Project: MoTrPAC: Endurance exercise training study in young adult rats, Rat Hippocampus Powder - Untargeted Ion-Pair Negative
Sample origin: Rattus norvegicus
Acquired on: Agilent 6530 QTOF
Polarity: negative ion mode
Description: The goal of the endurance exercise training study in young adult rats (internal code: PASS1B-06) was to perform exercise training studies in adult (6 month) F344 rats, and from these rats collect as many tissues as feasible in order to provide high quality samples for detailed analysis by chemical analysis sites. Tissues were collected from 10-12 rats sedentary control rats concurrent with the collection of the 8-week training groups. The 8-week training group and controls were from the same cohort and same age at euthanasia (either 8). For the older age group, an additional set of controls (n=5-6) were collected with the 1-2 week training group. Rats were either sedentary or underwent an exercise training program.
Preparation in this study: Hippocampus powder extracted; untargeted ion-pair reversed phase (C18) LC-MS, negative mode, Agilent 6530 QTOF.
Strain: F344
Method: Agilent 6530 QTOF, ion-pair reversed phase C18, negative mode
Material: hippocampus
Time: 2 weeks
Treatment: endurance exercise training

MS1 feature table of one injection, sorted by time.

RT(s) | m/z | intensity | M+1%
509 | 537.080 | 1.7e3 | -
509 | 319.038 | 1.7e3 | -
510 | 1070.149 | 4.5e3 | 47
510 | 368.038 | 4.0e3 | -
510 | 1059.158 | 3.6e3 | 97
510 | 1098.100 | 2.0e3 | -
510 | 63.373 | 1.9e3 | -
510 | 1057.183 | 1.9e3 | -
510 | 61.537 | 1.7e3 | -
510 | 103.610 | 1.6e3 | -
510 | 795.061 | 1.5e3 | -
510 | 63.505 | 1.5e3 | -
510 | 81.753 | 1.4e3 | -
510 | 809.061 | 1.4e3 | -
510 | 83.128 | 1.3e3 | -
510 | 486.100 | 1.2e3 | -
511 | 59.881 | 4.4e3 | -
511 | 59.803 | 3.8e3 | -
511 | 61.697 | 3.6e3 | -
511 | 61.618 | 3.5e3 | -
511 | 61.168 | 3.2e3 | -
511 | 61.221 | 2.2e3 | -
511 | 102.108 | 1.8e3 | -
511 | 1013.162 | 1.7e3 | -
511 | 126.579 | 1.7e3 | -
511 | 125.942 | 1.5e3 | -
511 | 1077.181 | 1.5e3 | -
511 | 361.075 | 1.4e3 | -
511 | 80.744 | 1.4e3 | -
511 | 63.133 | 1.3e3 | -
511 | 60.787 | 1.3e3 | -
511 | 76.087 | 1.3e3 | -
511 | 91.747 | 1.2e3 | -
511 | 1054.198 | 1.1e3 | -
512 | 59.908 | 5.1e3 | -
512 | 60.117 | 4.2e3 | -
512 | 79.329 | 4.0e3 | -
512 | 61.063 | 3.8e3 | -
512 | 60.038 | 3.8e3 | -
512 | 61.115 | 3.7e3 | -
512 | 124.246 | 3.6e3 | -
512 | 89.744 | 3.6e3 | -
512 | 60.066 | 3.2e3 | -
512 | 79.268 | 3.2e3 | -
512 | 59.855 | 3.2e3 | -
512 | 100.744 | 2.7e3 | -
512 | 89.651 | 2.6e3 | -
512 | 60.826 | 2.5e3 | -
512 | 61.776 | 2.5e3 | -
512 | 61.011 | 2.4e3 | -
512 | 80.684 | 2.4e3 | -
512 | 79.386 | 2.4e3 | -
512 | 102.236 | 2.2e3 | -
512 | 89.837 | 2.2e3 | -
512 | 80.507 | 2.2e3 | -
512 | 124.352 | 2.2e3 | -
512 | 60.747 | 2.1e3 | -
512 | 102.174 | 2.1e3 | -
512 | 61.856 | 2.1e3 | -
512 | 91.701 | 2.0e3 | -
512 | 100.872 | 1.9e3 | -
512 | 125.800 | 1.9e3 | -
512 | 707.136 | 1.8e3 | -
512 | 75.221 | 1.8e3 | -
512 | 75.136 | 1.8e3 | -
512 | 60.865 | 1.8e3 | -
512 | 106.485 | 1.7e3 | -
512 | 125.465 | 1.7e3 | -
512 | 96.970 | 1.7e3 | -
512 | 688.574 | 1.7e3 | -
512 | 80.447 | 1.6e3 | -
512 | 90.767 | 1.6e3 | -
512 | 60.955 | 1.6e3 | -
512 | 90.861 | 1.6e3 | -
512 | 106.438 | 1.5e3 | -
512 | 89.699 | 1.5e3 | -
512 | 61.274 | 1.5e3 | -
512 | 76.128 | 1.5e3 | -
512 | 90.721 | 1.5e3 | -
512 | 60.905 | 1.4e3 | -
512 | 74.275 | 1.4e3 | -
512 | 125.517 | 1.4e3 | -
512 | 100.613 | 1.4e3 | -
512 | 89.930 | 1.4e3 | -
512 | 74.232 | 1.4e3 | -
512 | 76.175 | 1.3e3 | -
512 | 102.369 | 1.2e3 | -
513 | 78.961 | 3.2e3 | -
513 | 80.566 | 3.1e3 | -
513 | 79.209 | 2.8e3 | -
513 | 100.679 | 2.5e3 | -
513 | 100.809 | 2.2e3 | -
513 | 1097.103 | 1.8e3 | -
513 | 125.729 | 1.8e3 | -
513 | 81.932 | 1.6e3 | -
513 | 124.457 | 1.6e3 | -
513 | 211.002 | 1.5e3 | -
513 | 102.304 | 1.4e3 | -
513 | 127.432 | 1.4e3 | -
513 | 107.480 | 1.3e3 | -
513 | 126.686 | 1.2e3 | -
514 | 587.148 | 4.4e3 | 29
514 | 62.281 | 2.8e3 | -
514 | 1063.667 | 2.6e3 | -
514 | 62.334 | 2.5e3 | -
514 | 81.871 | 2.3e3 | -
514 | 666.102 | 2.1e3 | -
514 | 81.812 | 2.1e3 | -
514 | 458.067 | 1.8e3 | -
514 | 91.794 | 1.8e3 | -
514 | 443.987 | 1.7e3 | -
514 | 63.509 | 1.6e3 | -
514 | 63.535 | 1.4e3 | -
514 | 81.992 | 1.3e3 | -
514 | 105.056 | 1.3e3 | -
514 | 51.301 | 1.3e3 | -
514 | 51.376 | 1.1e3 | -
515 | 1070.649 | 4.2e3 | -
515 | 63.455 | 3.7e3 | -
515 | 794.060 | 3.5e3 | -
515 | 1160.139 | 3.3e3 | 44
515 | 896.618 | 3.0e3 | 65
515 | 885.627 | 3.0e3 | 72
515 | 797.104 | 2.7e3 | -
515 | 62.227 | 2.4e3 | -
515 | 793.047 | 2.4e3 | -
515 | 63.294 | 2.3e3 | -
515 | 507.018 | 2.2e3 | -
515 | 558.064 | 2.1e3 | -
515 | 63.401 | 1.8e3 | -
515 | 63.616 | 1.8e3 | -
515 | 62.385 | 1.6e3 | -
515 | 128.931 | 1.5e3 | -
515 | 576.075 | 1.3e3 | -
515 | 64.639 | 1.3e3 | -
515 | 83.254 | 1.2e3 | -
516 | 1081.138 | 4.3e3 | 35
516 | 526.028 | 4.0e3 | 25
516 | 899.625 | 4.0e3 | 85
516 | 888.633 | 3.8e3 | 94
516 | 1084.650 | 2.2e3 | -
516 | 749.038 | 2.2e3 | -
516 | 65.233 | 1.6e3 | -
516 | 52.928 | 1.5e3 | -
516 | 1092.629 | 1.5e3 | -
516 | 1074.661 | 1.5e3 | -
516 | 907.612 | 1.4e3 | -
516 | 1095.136 | 1.3e3 | -
516 | 950.096 | 1.3e3 | -
516 | 953.147 | 1.3e3 | -
516 | 463.995 | 1.2e3 | -
517 | 813.074 | 5.0e3 | 36
517 | 513.037 | 4.9e3 | -
517 | 532.044 | 3.5e3 | -
517 | 1182.122 | 3.0e3 | 50
517 | 942.111 | 2.1e3 | -
517 | 507.023 | 1.4e3 | -
517 | 464.977 | 1.2e3 | -
517 | 653.137 | 1.1e3 | -
518 | 1163.105 | 3.4e3 | 45
518 | 1106.127 | 2.8e3 | 42
518 | 819.085 | 2.5e3 | 38
518 | 738.085 | 2.4e3 | -
518 | 1118.083 | 2.2e3 | -
518 | 453.015 | 2.2e3 | -
518 | 822.060 | 2.0e3 | 37
518 | 529.004 | 1.8e3 | -
518 | 466.013 | 1.7e3 | -
518 | 879.038 | 1.6e3 | -
518 | 586.049 | 1.6e3 | -
518 | 1122.096 | 1.3e3 | -
518 | 1102.122 | 1.2e3 | -
518 | 815.026 | 1.1e3 | -
519 | 516.012 | 4.4e3 | 23
519 | 614.046 | 2.8e3 | -
519 | 1011.310 | 2.8e3 | 37
519 | 915.110 | 2.5e3 | -
519 | 568.046 | 2.5e3 | -
519 | 1185.092 | 2.4e3 | 44
519 | 608.030 | 2.3e3 | -
519 | 611.004 | 1.9e3 | -
519 | 937.089 | 1.5e3 | -
519 | 537.994 | 1.5e3 | -
519 | 690.032 | 1.4e3 | -
519 | 594.972 | 1.2e3 | -
519 | 693.009 | 1.2e3 | -
520 | 535.019 | 2.8e3 | -
520 | 835.058 | 2.4e3 | -
520 | 1051.947 | 1.3e3 | -
520 | 581.225 | 1.3e3 | -
521 | 885.056 | 3.4e3 | 32
521 | 644.220 | 2.0e3 | 32
521 | 1055.009 | 1.1e3 | -
522 | 600.988 | 1.8e3 | -
522 | 970.036 | 1.7e3 | 48
523 | 683.078 | 1.3e3 | -
523 | 463.013 | 1.3e3 | -
523 | 124.985 | 1.3e3 | -
523 | 685.967 | 1.1e3 | -
524 | 853.220 | 2.9e3 | 41
